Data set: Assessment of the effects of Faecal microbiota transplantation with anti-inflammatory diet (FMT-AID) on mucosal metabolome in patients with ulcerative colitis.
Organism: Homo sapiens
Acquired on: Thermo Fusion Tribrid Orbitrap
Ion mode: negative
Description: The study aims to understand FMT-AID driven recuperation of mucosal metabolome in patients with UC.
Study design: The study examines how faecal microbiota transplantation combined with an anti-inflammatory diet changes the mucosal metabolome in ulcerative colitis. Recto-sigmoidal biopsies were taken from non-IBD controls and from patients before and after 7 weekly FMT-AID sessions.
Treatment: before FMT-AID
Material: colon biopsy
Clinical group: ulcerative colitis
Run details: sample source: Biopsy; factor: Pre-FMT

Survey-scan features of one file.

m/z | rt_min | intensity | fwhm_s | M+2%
544.274 | 6.38 | 1.8e4 | 9 | -
273.146 | 6.38 | 1.1e4 | 11 | -
211.918 | 6.38 | 1.0e4 | 110 | -
248.900 | 6.38 | 9.4e3 | 25 | -
186.929 | 6.38 | 9.2e3 | 69 | -
396.891 | 6.38 | 8.0e3 | 11 | -
155.071 | 6.38 | 6.9e3 | 14 | -
304.914 | 6.41 | 4.6e4 | 237 | -
732.289 | 6.41 | 2.6e4 | 11 | -
559.310 | 6.41 | 1.2e4 | 7 | -
409.246 | 6.41 | 1.1e4 | 7 | -
284.991 | 6.41 | 7.5e3 | 20 | -
227.894 | 6.41 | 7.5e3 | 20 | -
210.041 | 6.44 | 3.4e4 | 78 | -
90.993 | 6.44 | 3.0e4 | 11 | -
662.295 | 6.44 | 2.0e4 | 9 | -
757.401 | 6.44 | 2.0e4 | 9 | -
228.960 | 6.44 | 1.9e4 | 196 | -
497.273 | 6.44 | 1.8e4 | 12 | -
174.002 | 6.44 | 1.7e4 | 50 | -
265.008 | 6.44 | 1.7e4 | 36 | -
457.194 | 6.44 | 1.2e4 | 7 | -
379.050 | 6.44 | 1.0e4 | 46 | -
238.932 | 6.44 | 9.2e3 | 103 | -
299.919 | 6.44 | 7.5e3 | 50 | -
246.937 | 6.44 | 7.2e3 | 14 | -
601.296 | 6.47 | 5.2e4 | 11 | -
91.013 | 6.47 | 4.8e4 | 25 | -
318.146 | 6.47 | 4.2e4 | 12 | -
348.156 | 6.47 | 1.9e4 | 11 | -
89.033 | 6.47 | 1.2e4 | 117 | -
375.167 | 6.47 | 1.1e4 | 7 | -
345.157 | 6.47 | 1.1e4 | 7 | -
300.902 | 6.47 | 1.0e4 | 78 | -
160.977 | 6.47 | 9.6e3 | 43 | -
169.087 | 6.47 | 8.2e3 | 16 | -
113.061 | 6.47 | 7.8e3 | 43 | -
116.942 | 6.47 | 7.8e3 | 20 | -
127.004 | 6.47 | 6.9e3 | 12 | -
267.072 | 6.47 | 6.9e3 | 44 | -
129.976 | 6.50 | 6.1e4 | 116 | -
206.973 | 6.50 | 4.0e4 | 210 | -
306.938 | 6.50 | 1.7e4 | 130 | -
119.947 | 6.50 | 1.6e4 | 140 | -
442.231 | 6.50 | 1.1e4 | 18 | -
501.268 | 6.50 | 9.6e3 | 7 | -
183.066 | 6.50 | 7.6e3 | 18 | -
218.997 | 6.50 | 7.6e3 | 80 | -
149.045 | 6.50 | 7.3e3 | 21 | -
330.204 | 6.53 | 2.7e4 | 11 | -
275.880 | 6.53 | 1.8e4 | 89 | -
114.056 | 6.53 | 1.0e4 | 96 | -
150.983 | 6.53 | 9.6e3 | 135 | -
259.934 | 6.53 | 9.6e3 | 28 | -
429.199 | 6.53 | 8.5e3 | 11 | -
359.871 | 6.53 | 7.7e3 | 43 | -
142.929 | 6.53 | 7.7e3 | 7 | -
200.986 | 6.53 | 7.5e3 | 18 | -
71.014 | 6.53 | 7.5e3 | 20 | -
100.004 | 6.53 | 7.1e3 | 55 | -
263.068 | 6.56 | 4.6e4 | 41 | -
256.955 | 6.56 | 3.9e4 | 197 | -
152.978 | 6.56 | 2.7e4 | 313 | -
472.242 | 6.56 | 1.2e4 | 18 | -
395.230 | 6.56 | 7.3e3 | 12 | -
421.013 | 6.59 | 6.5e4 | 7 | -
616.332 | 6.59 | 6.0e4 | 9 | -
230.956 | 6.59 | 4.9e4 | 254 | -
438.003 | 6.59 | 4.0e4 | 5 | -
178.949 | 6.59 | 2.5e4 | 325 | -
286.177 | 6.59 | 2.2e4 | 14 | -
243.171 | 6.59 | 2.1e4 | 11 | -
525.305 | 6.59 | 1.9e4 | 7 | -
898.501 | 6.59 | 1.1e4 | 7 | -
88.012 | 6.59 | 8.0e3 | 30 | -
148.040 | 6.59 | 7.6e3 | 14 | -
504.250 | 6.62 | 8.0e4 | 9 | -
348.133 | 6.62 | 6.6e4 | 9 | -
769.860 | 6.62 | 3.4e4 | 12 | -
380.144 | 6.62 | 2.3e4 | 11 | -
412.082 | 6.62 | 2.1e4 | 7 | -
627.300 | 6.62 | 2.1e4 | 9 | -
350.130 | 6.62 | 1.9e4 | 7 | -
334.139 | 6.62 | 1.9e4 | 7 | -
450.080 | 6.62 | 1.9e4 | 85 | -
783.354 | 6.62 | 1.7e4 | 7 | -
431.234 | 6.62 | 1.5e4 | 9 | -
84.319 | 6.62 | 1.1e4 | 7 | -
390.167 | 6.62 | 1.0e4 | 7 | -
543.279 | 6.62 | 1.0e4 | 7 | -
375.152 | 6.65 | 4.8e4 | 9 | -
300.193 | 6.65 | 2.9e4 | 16 | -
677.247 | 6.65 | 2.0e4 | 7 | -
680.756 | 6.65 | 1.3e4 | 7 | -
661.783 | 6.68 | 1.2e5 | 9 | -
550.252 | 6.68 | 4.0e4 | 16 | -
672.774 | 6.68 | 2.9e4 | 9 | -
72.310 | 6.68 | 2.8e4 | 9 | -
720.288 | 6.68 | 2.7e4 | 7 | -
669.765 | 6.68 | 2.6e4 | 7 | -
